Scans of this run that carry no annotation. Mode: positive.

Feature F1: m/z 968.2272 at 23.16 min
strong (>30%): 670.957 669.957 596.938 536.971 221.085 149.045
medium (5-30%): 668.957 595.939 594.939 460.953 281.052 239.096 225.044 147.066

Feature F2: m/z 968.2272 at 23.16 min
strong (>30%): 951.061 935.191
medium (5-30%): 934.297 847.101
weak (<5%): 951.772 949.558

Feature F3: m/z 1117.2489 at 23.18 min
strong (>30%): 1101.187 1085.316 1083.307 1069.106 981.194
medium (5-30%): 1099.986 1084.364 1077.119 1075.125 1011.436 995.198 980.371 979.222 892.694

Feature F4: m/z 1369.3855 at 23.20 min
strong (>30%): 1336.321 1335.309
medium (5-30%): 1320.499 1319.796 505.146 503.214 432.133 431.101 430.070 429.102 357.132 356.110 355.085
weak (<5%): 577.042

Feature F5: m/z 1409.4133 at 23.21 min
strong (>30%): 1391.914 1360.800 1349.552 1327.714 1260.287 1252.005 1122.469 878.525 727.271 401.958 343.157
medium (5-30%): 1037.634

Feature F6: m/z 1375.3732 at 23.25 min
strong (>30%): 1375.360
weak (<5%): 1340.306

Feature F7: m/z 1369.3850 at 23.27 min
strong (>30%): 1335.442 1334.547 429.203 355.261
medium (5-30%): 1333.512 1318.874 505.294 503.182 446.187 431.175 430.249 356.179 341.080 281.128

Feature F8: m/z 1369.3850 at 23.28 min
strong (>30%): 1334.426 1333.451 503.201 429.149 355.092
medium (5-30%): 1332.293 1318.076 1094.610 430.144 371.164 356.076 341.022 324.988 281.161

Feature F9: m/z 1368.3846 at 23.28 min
strong (>30%): 1333.393 429.129 355.199
medium (5-30%): 1332.680 1331.767 1316.953 651.290 503.027 445.178 371.050 340.919 324.926 281.137
weak (<5%): 1330.734

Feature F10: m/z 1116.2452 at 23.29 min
strong (>30%): 1084.313 1068.089 980.071
medium (5-30%): 1100.094 1098.467 1083.441 1082.526 1081.743 1075.929 1074.998 1029.322 1028.132 1010.265 892.134

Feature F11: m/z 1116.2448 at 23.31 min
strong (>30%): 1099.121 1083.309 1067.275 1028.215 979.300
medium (5-30%): 1097.979 1081.263 1076.036 1074.986 1031.316 954.229 905.219 891.210 535.232

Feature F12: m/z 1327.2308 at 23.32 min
strong (>30%): 1293.322 1277.050 1221.231 1205.215 1189.172
medium (5-30%): 1310.754 1305.740 1292.660 1220.532 1219.464 1204.558 1203.300 1101.139 1100.186

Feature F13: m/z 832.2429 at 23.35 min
strong (>30%): 355.071 299.063 281.052 221.085 149.045
medium (5-30%): 415.038 400.986 359.030 341.019 285.011 267.000 239.096 225.044 147.066

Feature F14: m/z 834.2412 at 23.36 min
strong (>30%): 357.069 356.072 355.071 299.062 281.052 221.085 149.045
medium (5-30%): 417.036 341.019 285.011 283.049 282.052 239.096 225.044

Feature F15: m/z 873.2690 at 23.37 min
strong (>30%): 868.439 856.581 855.001 838.914 837.546 836.766 815.688 813.098 787.419 717.577 583.266 543.354 499.023 428.480

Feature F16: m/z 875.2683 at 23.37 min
strong (>30%): 857.693 840.563 839.419 830.928 824.591 817.411 815.172 791.414 790.351 756.672 644.792 635.638 412.073 211.114

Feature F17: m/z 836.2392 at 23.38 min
strong (>30%): 358.069 357.069 356.072 355.071 283.049 281.052 223.081 221.085 149.045
medium (5-30%): 417.035 359.065 343.016 301.059 225.043

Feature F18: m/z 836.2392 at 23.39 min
strong (>30%): 359.052 358.074 357.097 356.082 355.102
medium (5-30%): 819.316 507.099 506.179 505.218 433.091 431.068 283.050 282.047 281.061

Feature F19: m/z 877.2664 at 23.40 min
strong (>30%): 868.361 860.644 859.649 858.805 851.720 850.746 792.811 593.485 579.263 460.930 355.184
medium (5-30%): 817.837 503.323 431.186

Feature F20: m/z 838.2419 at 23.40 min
strong (>30%): 359.097 358.102 357.104 356.137
medium (5-30%): 821.305 507.135 506.143 433.128 360.094 355.082 285.048 284.072 283.069 281.058

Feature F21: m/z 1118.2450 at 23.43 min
strong (>30%): 1099.714 1083.342 1076.015 1074.894 1033.547 1018.022 806.104
medium (5-30%): 1030.246 1029.105 954.903 948.526 883.452 811.129 797.459

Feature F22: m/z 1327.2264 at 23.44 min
strong (>30%): 1292.207 1276.370 1275.730 1242.613 1220.003 1204.137 1188.192
medium (5-30%): 1272.373 1269.827 1267.160 1249.792 1202.404 1031.693 964.941

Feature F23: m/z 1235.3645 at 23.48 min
strong (>30%): 1201.342 1187.431 1186.571
medium (5-30%): 1220.249 1203.447 1184.961 947.765 504.241 503.194 431.133 430.034 429.120 356.088 355.235

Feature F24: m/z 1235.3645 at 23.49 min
strong (>30%): 1200.348 1186.372 1185.625 503.345 429.325
medium (5-30%): 1219.100 1217.032 1183.916 1147.018 1145.234 430.276 371.192 356.121 355.153

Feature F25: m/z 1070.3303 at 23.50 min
strong (>30%): 1013.537 983.085 446.184 445.016 371.141 356.246 355.112 341.072
medium (5-30%): 1053.522 520.109 519.169 430.283 372.139 281.135

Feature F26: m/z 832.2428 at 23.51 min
strong (>30%): 355.071 299.062 281.052 221.085
medium (5-30%): 415.038 400.985 359.030 341.019 285.010 267.000 239.096 225.043 149.045 147.066

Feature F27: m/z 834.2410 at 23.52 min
strong (>30%): 357.068 356.072 355.071 299.062 281.052 221.085 149.045
medium (5-30%): 417.035 359.029 341.018 285.010 283.049 282.052 225.043

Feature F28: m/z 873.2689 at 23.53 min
strong (>30%): 854.927 840.800 814.768 801.190 788.206 743.447 649.337 603.174 309.305
medium (5-30%): 865.412 815.836 779.478 499.681 443.424

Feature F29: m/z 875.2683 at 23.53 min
strong (>30%): 863.931 838.981 790.741 716.715 689.918 501.594 497.214 459.334 291.147
medium (5-30%): 856.569 850.948 831.537 599.682 589.579

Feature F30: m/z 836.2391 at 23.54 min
strong (>30%): 358.069 357.068 356.071 355.070 283.048 281.051 223.081 222.085 221.085 149.045
medium (5-30%): 359.065 343.017 301.060 282.052

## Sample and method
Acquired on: LTQ Velos ETD
Method: lipidomics LC-MS/MS positive mode
Run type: blank
Dataset: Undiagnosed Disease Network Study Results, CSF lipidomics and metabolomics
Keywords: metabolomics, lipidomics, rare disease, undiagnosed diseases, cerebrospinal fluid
